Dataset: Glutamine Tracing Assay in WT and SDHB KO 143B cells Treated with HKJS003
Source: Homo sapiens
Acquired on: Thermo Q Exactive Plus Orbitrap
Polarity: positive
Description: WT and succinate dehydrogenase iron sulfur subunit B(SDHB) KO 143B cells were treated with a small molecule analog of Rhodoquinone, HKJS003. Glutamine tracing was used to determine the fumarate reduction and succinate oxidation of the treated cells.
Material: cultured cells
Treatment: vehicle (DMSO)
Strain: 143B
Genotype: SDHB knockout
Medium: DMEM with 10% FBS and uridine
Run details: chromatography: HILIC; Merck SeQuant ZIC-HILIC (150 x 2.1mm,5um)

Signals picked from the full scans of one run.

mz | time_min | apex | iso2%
237.135 | 3.28 | 1.3e5 | -
164.082 | 3.28 | 5.9e4 | -
119.061 | 3.28 | 5.2e4 | -
80.021 | 3.28 | 4.2e4 | -
476.307 | 3.28 | 3.4e4 | -
425.138 | 3.28 | 2.4e4 | -
201.160 | 3.28 | 2.4e4 | -
82.066 | 3.31 | 3.1e4 | -
168.138 | 3.31 | 2.6e4 | -
980.277 | 3.31 | 2.6e4 | -
269.248 | 3.31 | 2.5e4 | -
198.113 | 3.31 | 2.5e4 | -
127.050 | 3.31 | 2.4e4 | -
124.053 | 3.33 | 9.3e4 | -
399.027 | 3.33 | 5.1e4 | -
326.208 | 3.33 | 4.4e4 | -
84.064 | 3.33 | 3.5e4 | -
183.149 | 3.33 | 3.2e4 | -
538.390 | 3.33 | 3.0e4 | -
152.107 | 3.33 | 3.0e4 | -
214.099 | 3.33 | 2.9e4 | -
133.064 | 3.33 | 2.8e4 | -
215.139 | 3.33 | 2.2e4 | -
355.063 | 3.36 | 1.4e5 | -
115.087 | 3.36 | 4.2e4 | -
395.356 | 3.36 | 3.6e4 | -
160.097 | 3.36 | 3.1e4 | -
277.118 | 3.36 | 3.0e4 | -
125.038 | 3.36 | 3.0e4 | -
168.102 | 3.36 | 2.9e4 | -
120.066 | 3.36 | 2.7e4 | -
81.045 | 3.38 | 2.6e5 | -
168.090 | 3.38 | 1.9e5 | -
97.040 | 3.38 | 1.6e5 | -
235.119 | 3.38 | 4.6e4 | -
236.165 | 3.38 | 3.6e4 | -
143.118 | 3.38 | 3.3e4 | -
221.074 | 3.38 | 3.3e4 | -
199.054 | 3.38 | 3.3e4 | -
72.045 | 3.38 | 3.0e4 | -
139.098 | 3.41 | 1.6e5 | -
180.130 | 3.41 | 8.1e4 | -
284.295 | 3.41 | 3.3e4 | -
148.043 | 3.43 | 4.4e5 | -
170.093 | 3.43 | 1.6e5 | -
178.115 | 3.43 | 8.5e4 | -
179.120 | 3.43 | 5.2e4 | -
120.091 | 3.43 | 4.1e4 | -
203.139 | 3.43 | 3.4e4 | -
126.103 | 3.43 | 2.7e4 | -
406.263 | 3.43 | 2.7e4 | -
187.108 | 3.43 | 2.2e4 | -
457.129 | 3.45 | 2.8e5 | -
167.016 | 3.45 | 4.8e4 | -
634.453 | 3.45 | 3.2e4 | -
204.087 | 3.45 | 2.6e4 | -
175.090 | 3.45 | 2.5e4 | -
494.082 | 3.48 | 4.4e4 | -
297.091 | 3.48 | 3.9e4 | -
272.186 | 3.48 | 2.3e4 | -
220.170 | 3.48 | 2.3e4 | -
146.980 | 3.50 | 2.7e5 | -
91.055 | 3.50 | 2.6e5 | -
478.108 | 3.50 | 1.9e5 | -
178.131 | 3.50 | 9.2e4 | -
119.086 | 3.50 | 4.8e4 | -
178.107 | 3.50 | 4.2e4 | -
186.149 | 3.50 | 3.0e4 | -
459.125 | 3.50 | 2.8e4 | -
178.139 | 3.50 | 2.4e4 | -
247.173 | 3.53 | 1.3e5 | -
176.038 | 3.53 | 1.2e5 | -
178.129 | 3.53 | 7.6e4 | -
188.092 | 3.53 | 5.5e4 | -
188.129 | 3.53 | 3.3e4 | -
113.060 | 3.53 | 2.6e4 | -
168.123 | 3.53 | 2.3e4 | -
72.081 | 3.55 | 2.6e5 | -
74.100 | 3.55 | 4.0e4 | -
94.046 | 3.55 | 3.5e4 | -
152.082 | 3.55 | 2.9e4 | -
183.113 | 3.55 | 2.6e4 | -
118.091 | 3.58 | 4.3e4 | -
193.108 | 3.58 | 2.7e4 | -
87.056 | 3.58 | 2.7e4 | -
153.091 | 3.58 | 2.6e4 | -
91.055 | 3.60 | 2.9e5 | -
196.133 | 3.60 | 7.7e4 | -
130.164 | 3.60 | 5.5e4 | -
105.063 | 3.60 | 2.6e4 | -
158.165 | 3.60 | 2.2e4 | -
119.049 | 3.63 | 7.1e4 | -
118.082 | 3.63 | 4.2e4 | -
146.154 | 3.63 | 3.3e4 | -
122.081 | 3.63 | 3.2e4 | -
500.090 | 3.63 | 3.2e4 | -
104.071 | 3.65 | 4.6e5 | -
458.120 | 3.65 | 1.1e5 | -
236.060 | 3.65 | 3.8e4 | -
571.461 | 3.65 | 2.6e4 | -
206.154 | 3.65 | 2.5e4 | -
306.300 | 3.65 | 2.4e4 | -
126.055 | 3.67 | 3.2e4 | -
177.139 | 3.67 | 3.2e4 | -
139.050 | 3.70 | 2.6e5 | -
178.116 | 3.70 | 6.5e4 | -
153.077 | 3.70 | 3.3e4 | -
351.330 | 3.70 | 2.6e4 | -
491.316 | 3.70 | 2.6e4 | -
81.070 | 3.70 | 2.1e4 | -
134.060 | 3.72 | 3.3e5 | -
252.109 | 3.72 | 9.5e4 | -
154.098 | 3.72 | 4.3e4 | -
168.138 | 3.72 | 2.4e4 | -
161.096 | 3.72 | 2.3e4 | -
121.040 | 3.75 | 2.7e5 | -
223.169 | 3.75 | 3.0e4 | -
205.086 | 3.75 | 2.3e4 | -
120.056 | 3.77 | 8.6e4 | -
130.164 | 3.77 | 5.5e4 | -
228.196 | 3.77 | 3.7e4 | -
230.248 | 3.80 | 1.1e5 | -
118.091 | 3.80 | 4.9e4 | -
556.442 | 3.80 | 3.8e4 | -
538.390 | 3.80 | 3.0e4 | -
114.069 | 3.80 | 2.7e4 | -
420.332 | 3.82 | 5.8e4 | -
265.108 | 3.82 | 5.4e4 | -
213.160 | 3.82 | 5.3e4 | -
980.277 | 3.82 | 4.1e4 | -
152.082 | 3.82 | 3.2e4 | -
142.098 | 3.82 | 3.0e4 | -
171.078 | 3.84 | 2.3e5 | -
105.045 | 3.84 | 1.0e5 | -
244.154 | 3.84 | 8.9e4 | -
208.133 | 3.84 | 3.3e4 | -
154.061 | 3.84 | 3.2e4 | -
91.095 | 3.84 | 3.1e4 | -
273.059 | 3.84 | 3.0e4 | -
245.150 | 3.84 | 3.0e4 | -
412.189 | 3.84 | 2.9e4 | -
187.108 | 3.84 | 2.6e4 | -
363.311 | 3.84 | 2.6e4 | -
347.141 | 3.87 | 9.3e4 | -
416.374 | 3.87 | 6.9e4 | -
193.098 | 3.87 | 5.3e4 | -
141.139 | 3.87 | 3.7e4 | -
398.174 | 3.87 | 3.6e4 | -
815.700 | 3.87 | 3.4e4 | -
121.088 | 3.87 | 3.4e4 | -
634.453 | 3.87 | 3.4e4 | -
159.100 | 3.87 | 3.2e4 | -
200.128 | 3.87 | 3.0e4 | -
163.112 | 3.87 | 3.0e4 | -
395.356 | 3.87 | 2.7e4 | -
269.248 | 3.87 | 2.6e4 | -
520.333 | 3.87 | 2.6e4 | -
177.113 | 3.87 | 2.3e4 | -
124.076 | 3.89 | 2.9e5 | -
196.078 | 3.89 | 2.8e5 | -
274.055 | 3.89 | 1.1e5 | -
229.155 | 3.89 | 9.7e4 | -
198.007 | 3.89 | 9.4e4 | -
113.071 | 3.89 | 8.4e4 | -
107.967 | 3.89 | 7.3e4 | -
195.081 | 3.89 | 7.0e4 | -
263.133 | 3.89 | 6.2e4 | -
210.197 | 3.89 | 4.5e4 | -
515.413 | 3.89 | 4.0e4 | -
145.097 | 3.89 | 4.0e4 | -
141.066 | 3.89 | 3.4e4 | -
233.151 | 3.89 | 3.3e4 | -
122.085 | 3.89 | 3.0e4 | -
227.164 | 3.89 | 2.8e4 | -
107.071 | 3.89 | 2.3e4 | -
170.101 | 3.92 | 7.1e4 | -
170.058 | 3.92 | 6.4e4 | -
170.153 | 3.92 | 4.9e4 | -
148.994 | 3.92 | 4.6e4 | -
130.164 | 3.92 | 4.5e4 | -
106.066 | 3.92 | 4.2e4 | -
502.374 | 3.92 | 3.1e4 | -
206.190 | 3.92 | 3.1e4 | -
91.055 | 3.94 | 1.5e5 | -
170.096 | 3.94 | 9.6e4 | -
139.087 | 3.94 | 7.5e4 | -
206.118 | 3.94 | 5.7e4 | -
94.066 | 3.94 | 5.2e4 | -
130.154 | 3.94 | 5.0e4 | -
508.343 | 3.94 | 4.6e4 | -
122.060 | 3.94 | 4.1e4 | -
104.037 | 3.94 | 3.7e4 | -
537.395 | 3.94 | 3.3e4 | -
133.099 | 3.94 | 3.3e4 | -
319.055 | 3.94 | 3.3e4 | -
473.305 | 3.94 | 3.2e4 | -
306.300 | 3.94 | 2.9e4 | -
600.468 | 3.94 | 2.8e4 | -
476.324 | 3.94 | 2.6e4 | -
201.160 | 3.94 | 2.5e4 | -
